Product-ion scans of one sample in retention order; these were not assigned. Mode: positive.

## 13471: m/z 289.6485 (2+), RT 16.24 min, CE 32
57.0701: 3812, 71.0858: 2988, 85.1013: 2159, 95.0858: 2620, 104.1071: 2726, 106.0866: 2558, 149.5480: 2354, 237.9934: 2367, 240.0991: 2343, 252.9552: 2397, 256.0029: 10000, 289.6472: 3226, 312.0290: 5326, 330.0391: 3746

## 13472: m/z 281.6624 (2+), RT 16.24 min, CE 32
86.0962: 879, 104.1070: 2377, 112.9911: 1857, 120.5192: 1349, 129.5246: 2844, 148.5322: 10000, 157.5375: 6895, 164.5454: 1371, 184.0732: 3640, 240.0990: 1163, 272.6570: 2433, 281.6624: 7334, 323.2257: 678, 341.2375: 1202

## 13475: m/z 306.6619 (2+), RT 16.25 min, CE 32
57.0702: 7002, 71.0856: 6226, 85.1011: 4250, 95.0856: 5220, 104.1070: 4329, 186.0310: 3398, 240.0994: 10000, 256.0152: 7515, 259.0013: 5293, 290.1493: 3948, 312.0252: 3953, 314.0293: 9595, 315.0284: 6216, 333.0379: 3479

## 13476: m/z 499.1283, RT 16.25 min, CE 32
58.0782: 135, 86.0960: 217, 104.1076: 466, 184.0748: 350, 186.0792: 190, 499.1281: 10000

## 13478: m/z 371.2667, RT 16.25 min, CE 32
73.0468: 1555, 91.0570: 1117, 202.8741: 2812, 218.8686: 1879, 220.8829: 1837, 285.0110: 1625, 304.9394: 2827, 310.9325: 2103, 322.9547: 4590, 337.1814: 1169, 339.1986: 2042, 355.0732: 1240, 357.2087: 4207, 371.2683: 10000

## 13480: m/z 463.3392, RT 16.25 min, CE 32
71.0858: 484, 86.0969: 630, 95.0863: 502, 183.1001: 1552, 184.0765: 548, 279.7950: 508, 302.7697: 519, 437.7793: 700, 438.7802: 887, 463.3343: 10000

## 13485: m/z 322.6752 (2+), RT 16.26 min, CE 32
57.0702: 2910, 71.0856: 2500, 85.1012: 1729, 95.0856: 2415, 104.1069: 1453, 109.1015: 1327, 185.5319: 1355, 240.0995: 5210, 256.0246: 5190, 258.0036: 1458, 290.6489: 1997, 314.0296: 10000, 315.0303: 1542, 332.0394: 1870

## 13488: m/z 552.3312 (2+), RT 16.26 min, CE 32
86.0965: 2720, 104.1071: 10000, 125.0001: 882, 184.0737: 7954, 282.0045: 2225, 314.0303: 692, 506.3613: 4434, 507.3652: 1625, 524.3966: 3013, 525.2628: 823, 552.3312: 1343, 579.2966: 799, 580.2916: 3391, 581.2912: 1439

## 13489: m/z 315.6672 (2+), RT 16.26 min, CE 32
57.0701: 2259, 71.0856: 2196, 86.0960: 3297, 88.0757: 5697, 102.0913: 2845, 104.1071: 10000, 106.0865: 9434, 255.9565: 5492, 256.9536: 5112, 258.0197: 9537, 259.0024: 3512, 260.0000: 3279, 274.9842: 3120, 314.0163: 2206

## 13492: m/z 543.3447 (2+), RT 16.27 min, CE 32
86.0964: 1093, 104.1071: 10000, 341.3078: 480, 506.3652: 1169, 513.8085: 753, 543.3461: 4844

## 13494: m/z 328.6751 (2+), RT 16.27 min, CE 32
86.0961: 2631, 98.9844: 10000, 104.1072: 2122, 157.5209: 2534, 158.5259: 2261, 174.9914: 2990, 184.0742: 4488, 185.5324: 3154, 240.1004: 7477, 256.0217: 2047, 297.1504: 3051, 314.0323: 3936, 315.1627: 7958, 506.3624: 3945

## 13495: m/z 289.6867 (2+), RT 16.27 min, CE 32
57.0705: 4416, 71.0855: 3393, 88.0756: 2691, 95.0857: 2575, 104.1071: 3443, 106.0860: 3804, 156.5176: 2876, 237.9945: 4416, 240.0992: 2859, 252.9553: 3162, 256.0029: 10000, 280.6438: 2746, 312.0299: 6454, 330.0392: 3837

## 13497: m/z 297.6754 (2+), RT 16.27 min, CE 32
104.1068: 1510, 112.9913: 984, 120.5192: 923, 129.5244: 1713, 148.5323: 6929, 157.5376: 4465, 164.5454: 897, 184.0736: 1956, 186.0308: 1099, 240.0998: 828, 272.6577: 2001, 281.6627: 10000, 282.1643: 2981, 341.2358: 791

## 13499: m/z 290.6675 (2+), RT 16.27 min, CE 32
57.0701: 6985, 71.0853: 6092, 81.0702: 3417, 95.0856: 6474, 104.1065: 3668, 184.0739: 5599, 237.9934: 3355, 240.1003: 7398, 256.0064: 10000, 281.1420: 3772, 312.0271: 4345, 314.0288: 8117, 315.0266: 2817, 330.0388: 4338

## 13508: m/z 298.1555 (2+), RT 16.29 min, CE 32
104.1071: 1473, 112.9913: 1235, 129.5246: 1779, 148.5323: 6323, 157.5376: 5010, 164.5444: 718, 184.0737: 1963, 186.0317: 1155, 240.0999: 704, 272.6572: 1768, 281.6629: 10000, 282.1641: 3303, 290.6681: 780, 300.0601: 1016

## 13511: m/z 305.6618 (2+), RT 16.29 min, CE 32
57.0702: 3621, 71.0857: 3370, 95.0859: 3944, 202.8731: 7871, 218.8681: 5845, 220.8829: 4304, 237.9925: 3434, 240.0997: 3217, 256.0032: 10000, 280.6434: 2920, 289.6481: 5634, 290.9622: 3287, 312.0298: 7693, 330.0395: 4370

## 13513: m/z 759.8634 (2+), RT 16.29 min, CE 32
291.8084: 662, 397.9035: 708, 405.8759: 1185, 435.9194: 999, 439.9160: 3665, 440.9153: 667, 453.9288: 1182, 584.9042: 930, 596.8953: 878, 598.8909: 10000, 599.8925: 3918, 600.8890: 999, 757.8694: 2333, 920.8434: 1184

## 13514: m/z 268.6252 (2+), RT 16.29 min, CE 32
57.0703: 5934, 81.0700: 5177, 83.0854: 5050, 95.0860: 7949, 108.9595: 10000, 109.1009: 5297, 123.1176: 4006, 185.1324: 4763, 200.8978: 7970, 213.9564: 4894, 216.8901: 4600, 222.9537: 6658, 240.9621: 7694, 253.9826: 4378

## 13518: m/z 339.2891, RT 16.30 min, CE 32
69.0700: 1853, 81.0700: 1186, 83.0855: 1829, 95.0857: 1605, 97.1014: 1398, 109.1012: 1069, 121.1011: 1067, 135.1167: 1050, 202.8735: 1153, 220.8844: 1111, 265.2520: 1016, 310.9301: 1109, 322.9519: 1078, 339.2917: 10000

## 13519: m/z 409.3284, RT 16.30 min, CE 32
80.9480: 5711, 82.9440: 3012, 139.8874: 2321, 297.1887: 2827, 333.1755: 2643, 335.1872: 10000, 336.1835: 5758, 349.2098: 3662, 396.7929: 2565

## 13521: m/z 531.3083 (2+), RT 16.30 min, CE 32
80.9483: 4028, 82.9450: 1764, 104.1070: 10000, 184.0762: 3834, 253.1407: 6003, 264.9893: 2281, 271.9826: 2770, 365.2386: 2106, 397.2648: 2887, 471.2964: 5013, 472.3002: 4105, 485.2456: 1679, 499.3001: 1786, 524.3755: 2498

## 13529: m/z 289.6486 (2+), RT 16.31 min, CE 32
57.0700: 2921, 70.0653: 1304, 71.0856: 2200, 72.0893: 910, 72.3184: 1055, 85.1013: 1240, 88.0758: 4876, 89.0789: 1696, 106.0865: 10000, 107.0895: 3333, 232.1081: 3035, 233.1152: 955, 256.0048: 1308, 271.2833: 2219

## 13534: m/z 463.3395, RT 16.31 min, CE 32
183.0993: 10000, 211.1310: 560, 239.1622: 612, 303.2296: 1710

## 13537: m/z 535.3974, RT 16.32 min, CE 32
219.1357: 412, 339.2504: 10000, 535.3983: 3582

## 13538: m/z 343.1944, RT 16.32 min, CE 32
56.9650: 344, 71.9519: 231, 105.0011: 104, 110.9755: 98, 123.0113: 62, 153.0221: 74, 165.0227: 84, 183.0325: 89, 193.0537: 80, 211.0640: 135, 240.2329: 80, 283.2625: 222, 284.2669: 87, 343.1948: 10000

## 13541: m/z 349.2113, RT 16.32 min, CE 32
200.8799: 51, 272.9817: 168, 320.9588: 83, 349.2094: 10000

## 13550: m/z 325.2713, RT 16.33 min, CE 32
67.9345: 1918, 84.9375: 1705, 201.8640: 1797, 202.8732: 10000, 203.8778: 2191, 218.8698: 5336, 220.8834: 8156, 278.9424: 5002, 290.9625: 5959, 296.9530: 8171, 308.9723: 4504, 314.9629: 2554

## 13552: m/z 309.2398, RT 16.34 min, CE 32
72.9373: 6380, 190.8732: 5280, 206.8681: 2705, 208.8832: 10000, 221.1533: 2466, 262.8928: 3229, 270.8082: 2329, 275.0720: 6163, 277.0903: 5309, 294.9548: 3974

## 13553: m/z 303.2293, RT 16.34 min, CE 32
146.8150: 181, 199.8716: 191, 200.8795: 701, 216.8755: 331, 218.8891: 447, 270.9542: 274, 288.9693: 209, 303.2249: 10000

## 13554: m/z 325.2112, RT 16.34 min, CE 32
67.9347: 57, 84.9369: 65, 202.8733: 253, 218.8677: 168, 220.8831: 174, 278.9433: 135, 290.9604: 153, 296.9517: 229, 308.9726: 114, 314.9614: 91, 325.2101: 10000

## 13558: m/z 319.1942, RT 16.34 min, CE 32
56.9651: 402, 67.9350: 157, 71.9519: 160, 84.9379: 170, 201.8636: 185, 202.8732: 660, 203.8785: 188, 218.8682: 729, 219.8728: 242, 220.8839: 1087, 221.8833: 159, 234.9000: 164, 304.9417: 365, 319.1942: 10000

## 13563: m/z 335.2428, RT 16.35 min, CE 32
55.9347: 709, 70.9579: 641, 72.9371: 1375, 215.0513: 742, 237.0578: 1974, 255.0683: 916, 281.0987: 710, 283.1144: 1346, 303.2167: 2523, 321.2263: 1743, 329.1217: 788, 331.1352: 2712, 333.1508: 10000, 335.2428: 834

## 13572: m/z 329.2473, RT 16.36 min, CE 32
72.9369: 616, 80.9478: 1077, 84.9374: 557, 98.9843: 10000, 119.0853: 635, 129.0177: 510, 144.9956: 790, 174.9925: 1763, 176.9889: 861, 252.9951: 530, 276.9430: 403, 282.9345: 821, 294.9548: 847, 302.8013: 423

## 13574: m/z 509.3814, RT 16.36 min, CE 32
80.9485: 162, 104.1068: 354, 231.0985: 177, 321.2371: 184, 339.2507: 3127, 491.2878: 141, 509.3841: 10000

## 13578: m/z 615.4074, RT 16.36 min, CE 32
104.1070: 556, 321.2312: 521, 333.1481: 1281, 334.1693: 633, 335.1668: 10000, 335.2572: 492, 597.4498: 710

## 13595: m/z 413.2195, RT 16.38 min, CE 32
131.0001: 2906, 166.9841: 2726, 167.0365: 2228, 181.0520: 2477, 189.0083: 2829, 195.0679: 2545, 205.0001: 2291, 231.0147: 5506, 233.0322: 2366, 245.0317: 10000, 259.0475: 7722, 273.0646: 2946, 287.0770: 2892, 301.1469: 5172

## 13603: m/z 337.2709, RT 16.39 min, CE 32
131.0002: 2126, 143.0000: 1954, 167.0374: 1964, 170.9956: 8994, 174.9902: 5372, 185.0118: 7428, 189.0058: 10000, 199.0280: 3581, 203.0211: 3485, 211.0265: 2930, 225.0425: 4379, 239.0576: 4720, 253.0739: 1953, 335.1525: 5115

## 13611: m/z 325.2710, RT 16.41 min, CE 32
170.9964: 3696, 174.9895: 4636, 175.1118: 3733, 185.0120: 6085, 189.0060: 9651, 202.8739: 8860, 203.0219: 5438, 218.8683: 5004, 220.8840: 9233, 290.9632: 4864, 296.9528: 6969, 308.9736: 5477, 314.9619: 4690, 325.2745: 10000

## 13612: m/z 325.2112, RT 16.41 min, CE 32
131.0003: 1282, 170.9955: 1390, 174.9905: 1798, 185.0112: 2213, 189.0057: 2922, 199.0273: 1254, 202.8730: 2786, 203.0200: 1619, 218.8674: 1752, 220.8842: 2563, 290.9630: 1649, 296.9530: 2749, 308.9724: 1616, 325.2102: 10000

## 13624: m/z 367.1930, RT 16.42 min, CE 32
333.1510: 1718, 335.1663: 10000, 353.1772: 2759

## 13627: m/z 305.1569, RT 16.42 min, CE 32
51.9404: 681, 67.9350: 999, 201.8653: 1118, 202.8738: 2776, 203.8793: 835, 216.8913: 503, 218.8686: 3325, 219.8746: 1190, 220.8841: 4375, 221.8834: 533, 234.8992: 654, 242.9039: 573, 290.9621: 1246, 305.1590: 10000

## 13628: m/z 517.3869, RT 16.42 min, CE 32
80.9477: 218, 499.3754: 324, 517.3871: 10000

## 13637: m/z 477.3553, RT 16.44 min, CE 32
53.0359: 264, 67.0548: 132, 82.9447: 92, 95.0860: 85, 111.0433: 106, 189.0073: 99, 197.1161: 333, 208.0053: 87, 417.3619: 110, 433.3748: 123, 441.3773: 134, 459.3820: 201, 477.3577: 10000

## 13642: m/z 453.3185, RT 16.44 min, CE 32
56.0149: 116, 80.9479: 343, 193.7989: 119, 409.2407: 300, 453.3192: 10000

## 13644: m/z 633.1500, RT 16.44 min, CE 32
71.0859: 86, 80.9482: 107, 81.0700: 214, 83.0857: 121, 93.0705: 85, 95.0858: 169, 135.1177: 110, 165.9602: 83, 554.1145: 81, 573.8680: 92, 633.1494: 10000

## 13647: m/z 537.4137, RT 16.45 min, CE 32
57.0703: 771, 71.0847: 688, 72.0521: 553, 73.0653: 543, 80.9483: 654, 81.0694: 748, 95.0858: 726, 104.1069: 958, 184.0725: 1899, 339.2566: 671, 501.3906: 1048, 537.4092: 10000

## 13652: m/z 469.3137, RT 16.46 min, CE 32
78.0505: 70, 80.9475: 79, 95.0845: 63, 184.9490: 106, 190.0980: 120, 195.7721: 74, 246.1590: 93, 302.2203: 173, 383.0097: 69, 455.8848: 78, 469.3206: 10000

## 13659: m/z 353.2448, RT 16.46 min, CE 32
80.9474: 121, 204.8732: 52, 222.8851: 68, 274.9820: 77, 306.9397: 77, 324.9507: 142, 353.2497: 10000

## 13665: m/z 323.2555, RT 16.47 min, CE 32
72.9372: 2986, 84.9378: 2205, 102.9479: 1161, 190.8724: 4292, 191.8784: 1149, 206.8674: 2563, 208.8834: 10000, 209.8860: 1418, 218.8668: 1338, 220.8830: 1428, 224.8780: 1620, 290.9244: 1519, 308.9355: 7329, 309.9391: 1442

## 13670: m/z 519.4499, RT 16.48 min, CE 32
57.0700: 177, 80.9479: 284, 86.0964: 197, 104.1071: 547, 184.0739: 527, 275.3331: 195, 299.0630: 229, 302.7951: 240, 501.3882: 498, 519.4524: 10000

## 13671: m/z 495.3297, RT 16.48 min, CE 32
55.0337: 232, 80.9481: 247, 104.1075: 318, 184.0737: 395, 279.1073: 965, 297.1206: 309, 297.7977: 292, 315.8091: 290, 417.3748: 400, 435.8974: 255, 453.8990: 1034, 467.9165: 296, 495.3338: 10000

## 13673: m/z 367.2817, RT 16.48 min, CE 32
131.9735: 691, 215.9036: 742, 335.1652: 3496, 367.2844: 10000

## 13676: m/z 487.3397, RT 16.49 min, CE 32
145.9991: 407, 176.9925: 1603, 195.0024: 370, 219.1369: 468, 237.1469: 644, 245.1530: 978, 247.1694: 624, 263.1618: 1715, 265.1826: 916, 273.1854: 351, 427.2647: 453, 445.2695: 5737, 445.4000: 376, 487.3430: 10000

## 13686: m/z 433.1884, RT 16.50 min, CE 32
57.0698: 1311, 80.9478: 1917, 81.0710: 1364, 109.9479: 1239, 385.2245: 1359, 414.3409: 1619, 415.3555: 2723, 433.1900: 10000

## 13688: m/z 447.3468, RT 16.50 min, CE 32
69.0703: 640, 81.0702: 788, 93.0698: 512, 95.0857: 746, 105.0702: 548, 119.0860: 856, 121.1015: 631, 133.1014: 601, 175.1484: 513, 387.3262: 966, 393.3174: 601, 411.3259: 2566, 429.3372: 1648, 447.3506: 10000

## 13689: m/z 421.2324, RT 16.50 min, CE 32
80.9481: 1370, 95.0855: 1239, 349.2119: 10000, 385.3081: 2707

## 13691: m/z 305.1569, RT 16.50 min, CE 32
51.9404: 474, 67.9350: 889, 201.8652: 1163, 202.8734: 2458, 203.8796: 733, 216.8882: 450, 218.8684: 3198, 219.8752: 1108, 220.8840: 4109, 230.8679: 396, 234.9014: 571, 242.9062: 473, 290.9645: 988, 305.1592: 10000

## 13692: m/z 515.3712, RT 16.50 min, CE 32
80.9482: 125, 266.1892: 91, 275.2394: 92, 308.1880: 89, 325.2148: 202, 397.2330: 444, 497.3621: 169, 515.3729: 10000

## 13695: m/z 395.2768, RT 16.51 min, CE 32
80.9481: 2061, 218.8648: 1013, 363.2195: 1245, 395.2809: 10000

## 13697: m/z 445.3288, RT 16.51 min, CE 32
56.8932: 65, 73.0466: 98, 80.9479: 112, 119.0854: 73, 120.9691: 69, 121.1011: 88, 133.1005: 62, 172.9934: 65, 176.9943: 235, 359.0308: 117, 409.3167: 93, 427.3549: 68, 445.3311: 10000

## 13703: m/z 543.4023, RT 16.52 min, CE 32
80.9476: 133, 82.9445: 90, 104.1072: 152, 135.8399: 119, 184.0714: 70, 302.7560: 72, 302.8265: 85, 325.0925: 96, 441.4706: 80, 525.3849: 221, 543.4031: 10000

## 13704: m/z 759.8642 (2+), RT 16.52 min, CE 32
291.8047: 739, 405.8754: 1311, 435.9199: 1197, 439.9160: 3459, 440.9113: 753, 453.9318: 1162, 584.9018: 895, 596.8987: 1904, 597.9011: 1073, 598.8905: 10000, 599.8895: 2944, 600.8903: 753, 757.8635: 2072, 920.8399: 1088

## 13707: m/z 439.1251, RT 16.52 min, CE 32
80.9480: 992, 239.1598: 1760, 240.1636: 971, 335.1652: 3142, 407.2563: 857, 439.1190: 10000

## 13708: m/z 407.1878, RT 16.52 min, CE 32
55.9347: 955, 95.0860: 801, 307.1359: 1034, 309.1497: 1612, 311.1677: 2921, 329.1766: 6627, 335.1658: 4656, 343.1938: 1005, 347.1903: 1547, 360.3226: 10000, 361.2041: 938, 361.3281: 3911, 375.1895: 1033, 388.3341: 1231

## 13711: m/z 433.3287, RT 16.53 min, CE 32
80.9478: 451, 81.0712: 205, 82.9453: 393, 83.0853: 198, 95.0854: 328, 99.0803: 263, 267.9537: 227, 401.2271: 360, 415.3555: 590, 433.3326: 10000

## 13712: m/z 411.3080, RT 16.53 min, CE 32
160.9908: 261, 172.9916: 239, 175.0061: 360, 176.9852: 337, 191.0015: 371, 295.1958: 178, 313.2081: 287, 315.1645: 948, 333.1742: 1469, 339.1646: 264, 347.1914: 249, 351.1850: 662, 393.3175: 169, 411.3093: 10000

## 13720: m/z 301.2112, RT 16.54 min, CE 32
174.9874: 54, 189.0080: 65, 199.8875: 52, 200.8900: 56, 301.2129: 10000

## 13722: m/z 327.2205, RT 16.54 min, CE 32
98.9842: 806, 295.1944: 4341, 313.2049: 10000, 327.2228: 1038

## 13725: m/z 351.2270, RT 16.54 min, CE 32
201.8644: 113, 202.8734: 754, 218.8681: 792, 219.8732: 163, 220.8838: 761, 230.8687: 119, 272.9797: 110, 274.9799: 235, 286.9328: 130, 304.9431: 728, 322.9552: 1049, 323.9512: 150, 337.1746: 110, 351.2265: 10000

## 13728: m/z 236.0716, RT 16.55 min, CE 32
51.9406: 3965, 83.9295: 10000, 95.0857: 3995, 101.9401: 5453, 119.9499: 5691, 130.9435: 5725, 156.0991: 5600, 189.9576: 9743, 207.9669: 8270, 216.9850: 4237, 225.9750: 5094

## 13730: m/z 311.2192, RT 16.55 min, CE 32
70.9579: 1416, 72.9371: 1722, 90.9486: 768, 151.0224: 788, 165.0363: 867, 174.9932: 704, 185.0109: 813, 189.0041: 1179, 225.0473: 705, 279.1017: 884, 303.1058: 699, 305.1206: 1104, 307.1356: 6022, 309.1506: 10000

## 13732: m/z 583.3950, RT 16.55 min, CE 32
80.9480: 615, 227.0674: 592, 285.1440: 570, 295.1940: 1335, 297.1230: 2891, 313.2048: 2771, 565.3844: 10000

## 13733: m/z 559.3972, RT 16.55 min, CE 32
80.9473: 289, 139.8609: 121, 165.0950: 87, 335.2205: 147, 343.2175: 89, 353.1679: 111, 361.2329: 185, 397.4377: 93, 541.3898: 375, 559.3970: 10000

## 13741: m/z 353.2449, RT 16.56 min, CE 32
80.9481: 123, 306.9407: 198, 353.2501: 10000

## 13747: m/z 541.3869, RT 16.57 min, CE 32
80.9488: 62, 441.2978: 128, 523.3788: 262, 541.3865: 10000

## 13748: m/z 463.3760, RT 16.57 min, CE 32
136.9542: 1638, 151.9882: 927, 152.9855: 2595, 167.9832: 1443, 168.9805: 3733, 195.9780: 3823, 196.9758: 10000, 235.0285: 1107, 249.0431: 1129, 341.3045: 1647, 343.1975: 1212, 361.2085: 1451, 417.2342: 3442, 463.3789: 6313

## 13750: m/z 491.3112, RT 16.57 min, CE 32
122.8316: 2839, 211.0711: 2144, 211.1305: 10000, 239.1615: 2574, 268.1439: 2854

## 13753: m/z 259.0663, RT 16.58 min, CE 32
80.9478: 625, 82.9448: 692, 167.0197: 980, 170.1168: 475, 183.0136: 594, 185.0298: 2974, 197.0293: 1570, 201.0260: 739, 215.0398: 9805, 218.8708: 989, 219.8757: 1003, 227.0487: 1002, 245.0506: 10000, 245.1082: 479

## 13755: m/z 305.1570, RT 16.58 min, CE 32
51.9404: 500, 67.9350: 898, 201.8657: 1097, 202.8736: 2404, 203.8794: 771, 216.8909: 405, 218.8682: 3013, 219.8750: 1031, 220.8837: 3777, 221.8871: 390, 234.8990: 576, 242.9057: 530, 290.9622: 1002, 305.1580: 10000

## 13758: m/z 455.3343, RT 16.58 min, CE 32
50.5893: 265, 50.5954: 146, 188.9444: 150, 455.3337: 10000

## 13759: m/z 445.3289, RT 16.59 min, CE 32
128.9650: 497, 146.9739: 4263, 160.9952: 648, 335.1675: 1226, 337.1806: 1993, 339.1986: 5054, 343.2495: 575, 357.2079: 8486, 359.0325: 519, 371.2240: 1056, 375.2165: 1114, 395.2234: 601, 413.2340: 3220, 445.3322: 10000

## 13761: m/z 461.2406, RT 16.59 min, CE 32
134.9585: 1107, 148.9744: 1431, 150.9900: 3647, 166.9851: 3328, 173.0108: 799, 174.9905: 698, 194.9800: 10000, 233.0338: 1193, 237.1153: 872, 247.0485: 1186, 341.2001: 860, 341.3045: 1035, 359.2115: 639, 415.2363: 2053

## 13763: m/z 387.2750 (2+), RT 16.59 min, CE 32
57.0702: 5835, 71.0857: 5806, 81.0698: 2974, 85.1012: 3975, 95.0857: 4607, 97.1013: 2213, 109.1016: 2605, 208.9951: 3535, 241.0213: 10000, 242.0200: 3298, 254.1452: 7637, 254.6445: 2416, 433.2467: 4414, 434.2451: 3403

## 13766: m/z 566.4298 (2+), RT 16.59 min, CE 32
95.0854: 3152, 109.1011: 2170, 208.9958: 2104, 241.0216: 5732, 254.1449: 7266, 254.6445: 2944, 267.2674: 2170, 386.7774: 2172, 387.2754: 10000, 387.7754: 5664, 431.2458: 2666, 433.2472: 3069, 434.2430: 2498, 566.4335: 3076

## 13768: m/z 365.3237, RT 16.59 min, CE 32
63.0423: 103, 81.0524: 278, 99.0628: 1141, 138.0553: 129, 202.8728: 286, 218.8676: 544, 219.8723: 113, 220.8841: 238, 230.8710: 83, 291.2869: 246, 318.9228: 196, 336.9303: 964, 337.9348: 181, 365.3278: 10000

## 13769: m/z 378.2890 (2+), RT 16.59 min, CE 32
57.0703: 923, 71.0858: 778, 112.0281: 9946, 114.0665: 724, 131.0022: 1348, 223.0485: 2264, 245.1586: 6323, 245.6612: 997, 314.1634: 1025, 323.2239: 1171, 332.1767: 2507, 341.2354: 1187, 350.1789: 1136, 378.2871: 10000

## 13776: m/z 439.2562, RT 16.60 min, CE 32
80.9480: 10000

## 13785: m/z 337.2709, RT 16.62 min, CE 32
189.0070: 456, 201.8662: 594, 202.8732: 1863, 208.8850: 720, 218.8673: 2827, 219.8745: 681, 220.8839: 2203, 230.8696: 446, 258.8630: 448, 290.9645: 1396, 308.9030: 541, 308.9737: 1788, 322.9200: 623, 337.2729: 10000

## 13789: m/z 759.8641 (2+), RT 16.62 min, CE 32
184.0732: 832, 405.8711: 1193, 435.9211: 1081, 437.9170: 862, 439.9154: 3574, 440.9140: 848, 453.9303: 1068, 584.9041: 950, 596.8969: 1888, 597.8974: 851, 598.8905: 10000, 599.8930: 3342, 757.8647: 2098, 920.8422: 998

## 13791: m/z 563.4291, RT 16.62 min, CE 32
80.9481: 1428, 86.0971: 660, 104.1074: 2299, 166.1331: 577, 184.0744: 3696, 248.1708: 834, 283.1879: 9878, 284.1918: 6294, 339.2498: 10000, 340.2541: 9360, 504.2813: 700, 546.4073: 796, 563.4232: 4314

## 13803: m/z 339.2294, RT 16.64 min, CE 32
131.0002: 2437, 143.0005: 1735, 167.0373: 1394, 170.9941: 3191, 174.9902: 4043, 181.0523: 1415, 185.0117: 4529, 189.0058: 7671, 199.0269: 3413, 202.8736: 1576, 203.0215: 3550, 310.9324: 1356, 337.1667: 1508, 339.2254: 10000

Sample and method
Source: Homo sapiens
Acquired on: Thermo Q Exactive HF-X Orbitrap
Run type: standard
Material: NIST SRM 1950 blood plasma
Sample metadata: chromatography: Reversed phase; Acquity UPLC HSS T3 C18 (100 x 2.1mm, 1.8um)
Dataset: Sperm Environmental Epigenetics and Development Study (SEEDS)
